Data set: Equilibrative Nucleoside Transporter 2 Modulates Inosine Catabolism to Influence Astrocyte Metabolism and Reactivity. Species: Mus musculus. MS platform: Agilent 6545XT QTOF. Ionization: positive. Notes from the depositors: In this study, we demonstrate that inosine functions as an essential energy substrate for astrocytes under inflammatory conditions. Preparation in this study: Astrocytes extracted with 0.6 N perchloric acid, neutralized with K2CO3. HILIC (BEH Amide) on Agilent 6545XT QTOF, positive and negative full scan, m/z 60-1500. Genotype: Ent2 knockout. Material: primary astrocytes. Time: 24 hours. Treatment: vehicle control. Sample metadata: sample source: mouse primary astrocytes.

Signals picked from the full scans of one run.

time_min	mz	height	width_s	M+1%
2.89	148.114	1.6e4	7	5
2.93	169.985	5.7e3	19	-
2.94	136.075	2.5e3	5	-
2.95	204.123	1.4e5	5	6
2.95	85.028	1.6e4	5	5
2.95	200.095	1.6e3	8	-
2.96	72.081	1.3e4	8	10
2.96	118.086	6.6e3	9	7
2.96	145.050	2.1e3	6	-
2.99	141.065	1.8e3	5	-
3.00	120.102	1.7e3	5	-
3.01	239.106	2.1e4	3	7
3.01	261.088	6.7e3	4	9
3.01	277.062	3.5e3	4	14
3.03	523.046	3.4e3	8	17
3.03	398.031	2.0e3	9	-
3.04	773.076	6.2e3	6	-
3.05	126.022	1.7e5	5	1
3.05	251.036	1.3e4	4	5
3.05	501.065	5.0e3	4	10
3.05	108.012	4.8e3	5	-
3.05	626.079	3.0e3	4	13
3.05	376.050	1.8e3	4	-
3.07	148.004	7.3e3	24	-
3.08	143.117	2.2e3	7	-
3.09	114.092	2.3e3	8	-
3.09	186.087	1.6e3	4	-
3.09	200.175	9.4e3	5	11
3.09	157.134	6.5e3	5	11
3.10	260.069	2.8e3	4	-
3.11	137.071	5.7e4	6	6
3.11	169.985	5.2e3	5	-
3.11	94.065	2.5e3	11	-
3.14	98.097	9.6e3	12	-
3.14	98.975	6.4e3	9	-
3.14	70.065	4.4e3	10	10
3.14	85.085	2.5e3	12	-
3.15	116.071	8.1e4	8	4
3.15	224.128	4.7e3	19	-
3.15	139.123	3.0e3	21	-
3.16	111.091	3.2e3	22	-
3.18	138.091	3.4e3	21	-
3.18	159.168	2.1e3	11	-
3.19	227.223	2.7e4	20	10
3.19	83.060	1.9e3	12	-
3.19	130.050	9.2e3	5	5
3.19	84.045	3.8e3	5	-
3.19	128.953	2.7e3	6	-
3.19	211.069	2.0e3	5	-
3.20	290.128	8.2e3	8	11
3.20	194.102	1.6e3	7	-
3.21	176.092	4.9e3	5	-
3.21	99.081	1.8e3	10	-
3.22	89.108	1.2e4	12	-
3.22	115.123	4.0e3	12	-
3.23	158.165	2.6e4	11	-
3.23	81.045	3.5e3	3	-
3.23	97.076	2.2e3	11	-
3.23	144.927	1.9e3	7	-
3.24	215.223	6.4e4	12	7
3.24	84.081	6.3e4	12	-
3.24	129.139	3.3e4	12	6
3.24	146.165	3.1e4	11	6
3.24	127.123	8.2e3	13	8
3.24	141.138	7.8e3	21	-
3.24	203.223	1.5e4	12	-
3.24	112.112	1.2e4	12	9
3.24	257.197	4.1e3	3	14
3.24	160.901	3.8e3	3	-
3.24	198.197	1.6e3	13	-
3.26	314.786	4.3e3	2	-
3.26	370.753	2.8e3	2	-
3.26	452.698	2.1e3	2	-
3.26	316.785	1.6e3	2	-
3.27	412.764	2.1e3	2	-
3.28	176.876	1.3e5	3	0
3.28	94.930	1.9e4	3	-
3.28	96.928	2.4e3	3	-
3.28	526.771	2.1e3	2	-
3.28	608.716	1.8e3	2	-
3.28	330.818	1.7e3	2	-
3.28	510.740	1.7e3	2	-
3.29	470.805	3.9e3	5	-
3.29	290.883	3.0e3	4	-
3.29	192.907	1.9e3	4	-
3.29	374.827	1.7e3	4	-
3.29	568.782	6.2e3	4	8
3.29	372.829	5.5e3	4	-
3.29	486.837	1.6e3	5	-
3.30	666.759	7.8e3	5	9
3.31	764.736	5.5e3	6	15
3.31	862.712	2.9e3	7	31
3.32	136.940	1.4e5	16	1
3.32	960.689	3.2e3	7	34
3.32	1060.662	1.8e3	7	28
3.33	234.917	1.0e5	20	2
3.33	1058.665	1.6e3	7	37
3.34	332.895	1.2e5	22	3
3.34	724.801	9.5e3	15	10
3.34	530.846	1.6e4	21	8
3.35	626.825	5.4e4	21	6
3.35	528.848	5.0e4	21	-
3.35	430.871	9.8e3	22	7
3.35	630.820	3.0e3	22	13
3.36	822.777	6.9e3	21	12
3.36	920.754	5.2e3	21	-
3.39	824.775	3.9e3	21	-
3.39	529.850	2.9e3	22	-
3.39	922.752	3.5e3	21	-
3.43	1018.730	2.3e3	21	27
3.72	806.803	1.7e3	5	18
3.73	512.873	6.0e3	5	11
3.73	610.850	5.8e3	5	10
3.73	708.826	1.8e3	5	19
3.73	414.896	4.5e3	4	8
3.74	316.920	1.9e4	4	4
3.74	218.943	1.2e4	2	-
3.74	496.899	5.6e3	2	-
3.74	594.876	4.7e3	2	-
3.74	578.902	3.9e3	2	-
3.74	398.923	2.9e3	2	-
3.74	774.855	2.0e3	1	-
3.75	300.946	1.4e4	2	-
3.75	480.925	5.0e3	2	-
3.75	562.929	4.8e3	2	-
3.75	726.934	2.9e3	1	-
3.75	644.931	2.6e3	1	-
3.76	464.952	5.0e3	2	-
3.76	546.954	5.0e3	2	-
3.76	710.960	3.2e3	1	-
3.76	628.957	3.1e3	2	-
3.76	792.963	2.2e3	1	-
3.76	874.965	1.8e3	2	-
3.76	956.967	1.6e3	2	-
3.80	843.018	5.1e3	3	16
3.80	925.021	4.1e3	3	19
3.80	1007.023	2.4e3	4	26
3.81	515.007	1.9e4	3	8
3.81	433.004	1.6e4	4	8
3.81	679.013	1.2e4	3	11
3.81	597.010	1.1e4	3	12
3.81	761.015	9.6e3	3	13
3.81	351.001	2.6e3	4	-
3.81	940.995	2.6e3	4	23
3.82	268.999	8.8e4	3	3
3.82	104.993	3.1e4	3	2
3.82	186.995	1.9e4	4	4
3.82	530.981	9.5e3	3	9
3.82	448.977	9.1e3	3	10
3.82	612.983	5.6e3	3	11
3.82	694.986	5.5e3	5	14
3.82	776.989	4.3e3	5	15
3.82	366.974	2.8e3	3	-
3.82	858.991	2.4e3	5	23
3.82	538.967	2.4e3	3	-
3.82	620.969	2.0e3	2	-
3.82	702.973	2.0e3	2	-
3.82	784.976	1.8e3	3	-
3.82	800.949	1.8e3	2	-
3.83	284.972	3.1e4	3	5
3.83	202.969	7.0e3	3	-
3.83	292.960	4.6e3	3	-
3.83	464.952	3.8e3	3	12
3.83	546.954	3.4e3	2	14
3.83	120.966	3.1e3	4	-
3.83	554.942	2.3e3	2	-
3.83	472.938	2.3e3	3	-
3.83	710.960	2.2e3	2	17
3.83	456.965	2.2e3	2	-
3.83	628.957	2.2e3	3	-
3.83	636.944	2.0e3	2	-
3.83	382.948	1.7e3	3	-
3.83	128.953	1.2e4	4	-
3.83	300.946	8.1e3	3	6
3.83	308.933	6.2e3	3	-
3.83	570.915	1.7e3	3	-
3.84	136.940	1.8e4	3	3
3.84	218.943	4.4e3	4	-
3.84	316.919	2.9e3	3	-
3.85	144.927	1.9e4	5	-
3.85	324.907	4.6e3	4	-
3.86	78.956	1.7e3	5	-
3.87	94.930	3.8e3	7	-
3.88	160.901	2.6e4	8	1
3.89	178.873	2.5e3	14	-
3.90	176.875	1.3e4	13	-
4.00	146.118	4.4e4	6	5
4.01	87.045	8.8e3	6	-
4.02	84.045	5.8e4	4	4
4.02	130.050	1.4e4	4	6
4.03	102.055	1.8e3	4	-
4.04	385.128	3.5e3	5	-
4.04	86.060	1.7e3	5	-
4.06	160.134	1.6e4	7	-
4.11	230.922	1.8e3	7	-
4.13	296.067	5.2e5	7	6
4.13	280.093	1.4e5	6	5
4.13	553.170	1.2e5	3	9
4.13	236.993	2.9e4	6	-
4.13	537.195	2.8e4	4	11
4.13	515.213	2.6e4	4	10
4.13	221.018	2.0e4	6	4
4.13	810.270	6.7e3	3	20
4.13	283.110	2.2e3	6	-
4.13	794.296	2.1e3	3	21
4.13	322.062	1.6e3	6	-
4.13	258.111	2.5e6	6	7
4.13	104.107	2.6e5	6	3
4.13	184.073	6.0e4	6	4
4.13	86.096	3.8e4	7	4
4.13	125.000	3.1e4	6	2
4.13	284.106	1.2e4	5	7
4.13	166.063	1.1e4	6	5
4.13	400.039	7.9e3	6	12
4.13	442.086	3.9e3	7	17
4.13	523.198	3.5e3	5	13
4.13	98.985	3.3e3	6	-
4.13	199.036	2.0e3	6	-
4.13	384.065	1.7e3	7	-
4.14	362.084	1.9e4	6	9
4.14	404.130	5.2e3	6	14
4.14	361.087	2.8e3	6	-
4.15	386.120	1.7e3	7	-
4.23	369.213	3.9e3	9	20
4.26	357.213	7.2e3	10	16
4.27	538.109	1.0e4	4	16
4.27	576.064	2.3e3	4	25
4.29	141.138	6.7e3	73	-
4.32	203.223	4.3e3	73	13
4.43	129.139	2.0e4	73	-
4.43	112.112	9.0e3	58	9
4.44	84.081	5.3e4	59	4
4.45	127.123	7.1e3	73	-
4.46	98.097	8.7e3	59	-
4.49	461.055	1.2e4	3	11
4.50	423.100	1.1e5	3	10
4.50	445.081	4.3e3	3	15
4.50	260.069	2.3e3	3	-
4.51	421.085	8.9e4	3	11
4.51	459.040	1.1e4	3	14
4.51	443.066	3.7e3	3	18
4.51	258.181	1.6e3	7	-
4.53	148.060	6.5e3	4	-
4.53	56.049	4.2e3	4	-
4.54	84.045	2.2e5	3	3
4.54	102.055	2.8e4	3	4
4.54	130.050	1.4e4	3	5
4.54	85.028	4.1e3	4	-
4.54	245.954	2.9e3	4	-
4.54	261.928	2.4e3	4	-
4.54	223.972	2.2e3	3	-
4.59	176.875	4.3e3	4	-
4.59	160.901	3.3e3	3	-
4.60	198.197	1.8e3	73	-
4.64	231.938	2.5e3	4	-
4.64	247.912	2.0e3	4	-
4.68	83.060	1.6e3	66	-
4.68	156.077	7.2e3	5	7
4.68	110.071	5.7e3	6	-
4.69	227.114	8.6e3	5	9
4.71	98.060	5.7e3	4	7
4.71	139.123	3.1e3	90	-
4.71	144.065	2.7e3	4	-
4.71	116.071	2.1e3	4	-
4.71	156.102	1.7e3	4	-
4.75	176.875	4.0e3	25	-
4.78	261.145	2.9e3	3	16
4.95	160.901	4.0e3	25	-
5.02	115.123	2.6e3	66	-
5.02	348.070	3.4e4	3	7
5.02	136.062	9.9e3	4	6
5.05	227.223	1.8e4	74	-
5.07	228.226	2.0e3	74	-
5.08	215.223	3.2e4	57	8
5.08	146.165	8.8e3	34	-
5.12	608.087	4.6e3	3	16
5.12	646.043	2.9e3	3	19
5.12	664.115	1.1e4	3	16
5.12	204.086	3.0e3	3	-
5.13	258.110	1.7e3	3	-
5.17	129.139	1.7e4	6	-
5.19	146.165	9.0e3	6	-
5.20	203.223	3.7e3	6	10
5.20	176.875	2.5e3	5	-
5.21	112.112	7.3e3	6	-
5.21	89.108	6.7e3	72	5
5.21	160.901	3.3e3	5	-
5.22	215.223	3.1e4	7	9
5.22	158.165	1.0e4	51	-
5.22	118.086	2.4e3	62	-
5.22	72.081	8.5e3	15	-
5.24	97.028	1.9e3	3	-
5.25	489.114	1.8e4	3	11
5.27	170.057	3.7e3	4	-
5.27	212.044	1.3e5	3	3
5.27	423.078	9.4e3	2	8
5.27	90.055	8.7e3	3	-
5.27	114.066	7.4e3	3	-
5.27	249.999	5.5e3	3	-
5.27	132.076	5.1e3	3	-
5.27	216.015	5.0e3	3	-
5.27	123.980	4.2e3	3	-
5.27	231.988	4.1e3	3	-
5.27	122.996	3.9e3	3	-
5.27	195.017	3.4e3	3	-
5.27	445.060	3.4e3	2	-
5.27	258.110	3.2e3	4	-
5.27	290.020	3.0e3	2	-
5.27	136.048	2.4e3	3	-
5.27	461.033	2.3e3	3	-
5.27	634.113	2.1e3	2	-
5.27	152.022	1.7e3	4	-
5.29	526.126	9.5e3	3	14
5.30	399.144	2.0e4	3	12
5.30	250.093	2.2e3	5	-
5.32	215.223	2.4e4	6	-
5.32	129.139	1.4e4	6	-
5.32	146.165	7.0e3	6	7
5.32	112.112	6.0e3	6	9
5.35	371.036	2.0e3	4	-
5.36	137.046	2.3e4	3	5
5.36	387.009	3.3e3	4	14
5.37	203.223	2.7e3	5	-
5.38	203.150	5.6e3	4	8
5.44	98.985	2.0e3	5	-
5.49	428.037	6.5e4	3	6
5.49	136.062	4.4e3	3	-
5.49	465.991	2.2e3	3	-
5.53	112.051	4.0e3	4	-
5.56	142.027	5.1e3	4	-
5.56	283.045	2.1e3	3	-
5.56	179.981	1.7e3	5	-
5.57	258.110	1.7e3	8	-
5.62	340.080	5.7e3	2	9
5.70	728.167	1.1e4	3	24
5.72	286.086	6.8e3	8	-
5.73	86.097	2.7e5	6	4
5.73	125.000	2.3e5	6	1
5.74	184.074	3.3e6	6	5
5.74	98.985	3.9e4	6	-
5.74	166.063	3.0e4	6	4
5.74	80.974	6.8e3	6	-
5.74	71.073	3.1e3	6	-
5.74	62.964	2.3e3	6	-
5.75	367.140	1.8e5	4	6
5.75	104.107	2.3e4	6	5
5.75	206.056	1.6e4	7	5
5.75	222.029	1.2e4	6	5
5.75	427.105	1.1e4	4	11
5.75	146.981	2.4e3	7	-
5.76	262.051	1.2e5	8	5
5.76	184.967	2.2e3	9	-
5.76	202.977	2.0e3	8	-
5.80	340.028	1.8e3	11	-
5.84	158.165	1.9e3	8	-
5.87	338.076	2.7e3	4	-
5.88	545.957	5.2e3	7	9
5.89	508.003	5.6e4	5	5
5.90	529.983	6.2e3	7	9
5.92	247.094	2.7e3	5	13
5.95	360.032	1.8e3	3	-
5.96	136.062	3.1e4	10	-
5.97	119.035	1.9e3	10	-
5.98	137.065	1.6e3	11	-
6.04	70.065	2.0e3	9	-
6.06	444.030	1.6e3	4	-
6.07	175.119	1.6e5	7	4
6.07	116.071	2.0e4	8	6
6.07	130.097	1.3e4	8	7
6.07	158.093	3.6e3	8	-
6.12	215.223	3.7e3	5	-
6.12	129.139	2.5e3	6	-
6.12	189.134	3.4e3	9	11
6.16	484.975	4.8e3	3	10
6.18	184.073	5.0e4	7	-
6.18	262.051	3.3e3	7	9
6.22	613.160	2.1e5	5	18
6.23	635.140	7.3e3	5	21
6.23	651.114	7.0e3	5	20
6.28	301.152	2.1e3	7	17
6.29	139.123	2.5e3	201	12
6.38	130.086	7.2e3	9	8
6.38	112.051	3.0e3	7	-
6.39	147.113	2.6e3	6	-
6.41	375.224	8.9e3	3	13
6.44	189.160	1.7e4	7	9
6.48	523.997	3.6e3	5	11
6.56	171.149	1.8e3	7	-
6.58	260.197	1.9e4	6	10
6.60	242.642	4.2e3	5	24
6.60	484.276	1.7e3	6	29
6.66	218.149	2.3e3	5	-
6.76	144.102	1.1e5	7	5
6.76	84.081	8.3e4	8	4
6.76	161.129	2.6e4	6	6
6.76	72.081	2.2e4	7	10
6.83	261.174	1.6e4	22	-
6.84	246.182	1.3e5	6	7
6.86	173.074	2.8e3	23	-
6.90	129.139	5.6e3	66	-
